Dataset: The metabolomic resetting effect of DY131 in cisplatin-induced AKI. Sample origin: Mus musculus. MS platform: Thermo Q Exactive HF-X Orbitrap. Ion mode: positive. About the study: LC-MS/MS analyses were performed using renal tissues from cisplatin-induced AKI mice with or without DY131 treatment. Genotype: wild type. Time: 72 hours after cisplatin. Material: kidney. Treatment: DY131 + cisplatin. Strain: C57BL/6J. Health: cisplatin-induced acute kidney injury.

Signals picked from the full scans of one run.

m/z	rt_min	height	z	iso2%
549.3	4.24	1.4e5	-	-
937.6	4.24	1.1e5	-	-
629.4	4.24	5.8e4	-	-
690.1	4.24	5.6e4	-	-
281.1	4.24	4.1e4	-	-
105.0	4.24	3.1e4	-	-
298.1	4.26	3.7e5	-	-
88.0	4.26	2.2e5	-	-
226.2	4.26	1.5e5	1	-
182.0	4.26	1.4e5	-	-
140.0	4.26	1.3e5	-	-
704.1	4.26	1.1e5	-	-
167.0	4.26	1.0e5	-	-
571.3	4.26	9.7e4	-	-
107.0	4.26	5.5e4	-	-
1025.1	4.26	3.8e4	-	-
241.0	4.26	3.6e4	-	-
209.2	4.26	2.9e4	-	-
1024.6	4.26	2.5e4	-	-
162.1	4.27	1.4e5	-	-
689.4	4.27	1.4e5	-	-
703.8	4.27	1.1e5	1	-
704.4	4.27	6.1e4	-	-
593.4	4.27	6.0e4	-	-
625.4	4.27	5.6e4	-	-
758.6	4.29	3.3e5	-	-
496.3	4.29	2.4e5	1	-
675.1	4.29	1.3e5	-	-
524.4	4.29	1.2e5	1	-
194.2	4.29	7.4e4	-	-
250.0	4.29	6.9e4	-	-
615.4	4.29	5.8e4	-	-
733.4	4.29	5.7e4	-	-
185.0	4.29	5.4e4	-	-
236.1	4.29	4.1e4	-	-
643.7	4.29	4.1e4	-	-
212.1	4.29	4.0e4	-	-
645.7	4.31	2.4e5	-	-
268.1	4.31	2.2e5	-	-
674.7	4.31	2.1e5	-	-
